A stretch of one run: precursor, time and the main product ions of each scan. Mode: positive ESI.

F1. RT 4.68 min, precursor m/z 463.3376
69.0364	78
83.0544	56
95.0560	63
105.0419	66
107.0576	92
109.0731	63
119.0595	57
121.0750	63
123.0909	46
131.0605	39
133.0761	80
135.0922	100
139.0513	42
145.0771	45
147.0933	58
149.1092	45
159.0942	40
161.0736	42
161.1108	80
163.1263	48
173.0753	69
175.0921	37
177.0707	36
183.0969	35
187.0920	58
191.0873	48
199.0930	45
239.1651	37
255.1593	40
267.1601	67
283.1552	37
285.1714	63
301.1678	52
409.3023	46
427.3150	63
445.3258	43

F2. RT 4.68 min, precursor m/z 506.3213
86.0655	6
104.0787	23
124.9741	7
184.0535	100
185.0568	6
323.2485	4
488.3084	4
506.3198	14

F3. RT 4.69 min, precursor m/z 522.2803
88.0089	4
95.0564	4
98.9555	4
109.0732	3
154.9879	9
172.9998	10
184.0535	4
245.2124	4
263.2224	10
337.2643	100
338.2679	22
339.2697	3
350.2604	12

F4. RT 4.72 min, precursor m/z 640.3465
122.0343	8
140.0466	9
152.0480	13
170.0600	15
184.0536	4
188.0723	75
189.0757	6
206.0841	13
220.0199	11
294.0623	6
337.2643	100
338.2678	22
339.2692	3
538.2920	14
539.2955	5
556.3024	32
557.3054	10
586.3127	5
604.3231	5
622.3352	4

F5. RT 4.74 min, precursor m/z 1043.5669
88.0091	5
106.0218	12
154.9878	9
173.0004	4
245.2111	4
260.0382	5
263.2232	16
264.2268	3
337.2643	100
338.2682	22
350.2603	9
417.2338	14
418.2361	3
504.2693	21
505.2722	6
522.2797	51
523.2836	15

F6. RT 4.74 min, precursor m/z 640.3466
122.0338	8
140.0462	11
152.0480	7
170.0600	10
188.0725	57
189.0745	5
204.0692	3
206.0842	10
220.0197	11
276.0488	3
294.0614	9
317.1984	3
318.2900	5
337.2642	100
338.2670	24
339.2697	3
538.2918	15
539.2954	5
556.3020	35
557.3042	11
586.3130	6
604.3242	3
622.3345	5

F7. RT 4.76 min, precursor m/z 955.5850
337.2643	100
338.2677	23
339.2708	3
478.2887	16
479.2926	4

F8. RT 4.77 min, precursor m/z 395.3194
70.0320	32
81.0387	6
93.0416	3
95.0566	4
97.0461	4
105.0420	5
109.0741	5
115.0595	100
116.0432	68
117.0472	4
121.0745	3
133.0734	16
135.0917	4
147.0923	3
161.1084	3
184.0553	4
277.2051	5
309.2338	5
331.3016	6
359.2997	5
377.3101	4
378.2913	33
379.2961	8
393.2538	96
395.3212	11

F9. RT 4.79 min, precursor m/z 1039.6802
184.0536	100
185.0567	6
520.3374	62
521.3408	17
522.3444	3
1039.6803	12

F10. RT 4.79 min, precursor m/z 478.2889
81.0391	3
95.0557	4
109.0736	4
123.0912	3
133.0767	3
184.0533	9
263.2235	5
306.2687	14
337.2640	100
338.2675	24
339.2717	3
406.1448	7

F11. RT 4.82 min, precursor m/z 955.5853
216.0463	5
263.2234	4
306.2683	5
337.2647	86
338.2681	20
417.2347	5
460.2783	30
461.2817	8
478.2897	100
479.2928	32
480.2951	5

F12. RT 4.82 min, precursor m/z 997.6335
104.0788	4
184.0535	31
337.2646	8
478.2892	10
502.3268	3
520.3378	100
521.3407	28
522.3443	6

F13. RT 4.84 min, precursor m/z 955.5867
216.0464	5
263.2234	5
306.2686	6
337.2646	91
338.2680	21
417.2345	5
460.2784	26
461.2815	6
478.2893	100
479.2930	25
480.2947	4

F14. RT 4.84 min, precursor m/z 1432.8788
337.2653	8
460.2782	10
478.2899	100
479.2933	27
480.2972	5
520.3384	68
521.3417	20
522.3458	5
542.3199	7
955.5826	3
1039.6810	17
1040.6868	10

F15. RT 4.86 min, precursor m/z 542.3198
86.0657	4
104.0789	35
146.9585	20
184.0538	3
337.2646	13
483.2450	100
484.2485	24
485.2504	4
542.3207	14

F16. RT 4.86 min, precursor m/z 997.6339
104.0789	10
184.0541	17
502.3267	5
520.3381	100
521.3414	29
522.3439	5
542.3200	3

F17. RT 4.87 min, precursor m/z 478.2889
81.0385	5
95.0559	7
98.9543	3
107.0571	3
109.0742	4
121.0754	4
123.0913	3
133.0768	4
135.0924	4
154.9890	3
173.0010	3
197.0016	5
263.2236	4
306.2682	15
307.2709	3
337.2643	100
338.2680	25
339.2698	4

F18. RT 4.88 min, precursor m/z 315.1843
131.0599	6
145.0414	7
147.0573	9
157.0424	7
171.0597	14
173.0748	4
187.0921	100
188.0956	13
199.0931	16
209.1148	6
213.1103	16
227.1267	8
269.1763	5
315.1844	12

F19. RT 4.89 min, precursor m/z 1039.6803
104.0785	15
184.0533	22
337.2651	4
483.2462	4
502.3265	6
520.3373	100
521.3419	30
522.3469	5
542.3198	14
543.3235	5
1039.6808	8

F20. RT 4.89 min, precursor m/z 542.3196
104.0789	19
110.0324	4
111.0642	10
127.0609	5
146.9581	15
184.0532	3
207.0348	11
209.0509	100
210.0530	4
337.2642	28
338.2682	6
473.1925	4
483.2444	68
484.2487	18
485.2529	3
542.3171	12

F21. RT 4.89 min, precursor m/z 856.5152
104.0789	34
146.9582	3
184.0551	9
209.0509	4
277.2013	6
299.1907	3
313.2626	6
317.1968	4
337.2656	9
347.2118	7
351.2450	16
381.2540	21
382.2565	5
391.2371	18
392.2405	5
393.2433	4
447.1770	3
457.2269	6
471.2477	3
483.2451	55
484.2488	18
485.2475	5
495.3033	10
496.3043	4
520.3343	11
521.3352	3
530.3198	7
531.3265	3
541.3082	6
542.3204	100
543.3245	27
544.3234	7
545.3237	3
853.4691	4
854.5297	5
856.5183	4

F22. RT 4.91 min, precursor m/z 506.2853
72.0118	10
72.0482	4
86.0653	4
95.0564	4
104.0787	24
123.0906	3
124.9744	6
133.0769	3
156.9661	5
184.0532	100
185.0557	5
194.9855	3
212.9976	9
258.0962	4
325.2653	5
326.2606	5
337.2643	42
338.2691	4
490.3272	4

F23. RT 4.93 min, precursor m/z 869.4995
154.9879	21
173.0004	7
245.2114	9
263.2232	29
264.2270	6
337.2643	100
338.2677	23
339.2710	3
417.2342	8

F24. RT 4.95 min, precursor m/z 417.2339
67.0202	3
79.0226	4
81.0385	11
91.0246	3
93.0397	7
95.0559	22
98.9551	41
105.0415	7
107.0574	7
109.0735	16
119.0590	5
121.0749	10
123.0905	9
133.0766	10
135.0926	6
137.1080	6
147.0933	8
149.1097	6
151.1253	3
154.9878	100
155.9920	3
161.1102	8
163.1262	6
175.1276	6
231.1342	7
245.2121	11
257.1142	12
263.2233	24
264.2262	4
275.1258	14
351.2343	7
369.2468	11
379.2285	3
397.2416	47
398.2450	13
415.2525	3

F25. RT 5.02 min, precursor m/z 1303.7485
154.9878	41
172.9998	13
245.2114	21
246.2151	4
263.2232	77
264.2265	15
337.2642	100
338.2678	23
339.2715	4
417.2339	75
418.2373	17
435.2403	7

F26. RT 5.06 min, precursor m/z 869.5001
98.9554	5
151.1252	3
154.9879	47
173.0001	11
245.2113	19
246.2154	4
263.2231	58
264.2265	13
337.2642	100
338.2680	23
339.2733	4
417.2339	14
418.2371	3

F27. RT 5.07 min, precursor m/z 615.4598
253.1798	4
299.1890	4
301.2026	5
315.1846	4
317.1986	14
319.2142	100
320.2174	17
321.2234	4
349.2258	3

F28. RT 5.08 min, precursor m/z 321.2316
95.0558	4
109.0371	9
123.0543	54
124.0579	4
135.0555	8
137.0717	4
179.1228	100
180.1264	13
193.1402	3
265.1661	36
266.1703	6
303.2196	5
321.2316	38

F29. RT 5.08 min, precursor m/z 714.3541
109.0726	3
121.0145	3
124.9742	21
133.0758	3
154.9889	3
199.0190	6
253.0835	4
254.0779	57
255.0811	8
263.2240	6
280.0956	27
281.0993	6
298.1067	100
299.1102	21
299.1849	7
301.2046	3
315.1831	3
317.2004	4
337.2642	49
338.2668	12
343.2141	4
375.2018	4
377.2207	7
378.0771	99
379.0812	18
379.1569	8
393.2549	3
443.2487	6
452.1129	3
696.3445	4
714.3540	48

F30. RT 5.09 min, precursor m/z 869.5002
98.9548	5
135.0927	3
154.9879	44
163.1256	3
165.1426	3
173.0000	12
245.2115	17
246.2141	4
263.2234	59
264.2264	13
337.2645	100
338.2674	23
339.2732	3
393.2534	9
417.2337	15
418.2366	4

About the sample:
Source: Agaricus californicus
MS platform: impact HD
Extract: methanol
Material: mushroom fruiting body tissue
Setting: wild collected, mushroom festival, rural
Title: Mount Pisgah Mushrooms 2019 Samples
Tags: Mushrooms, Mount Pisgah
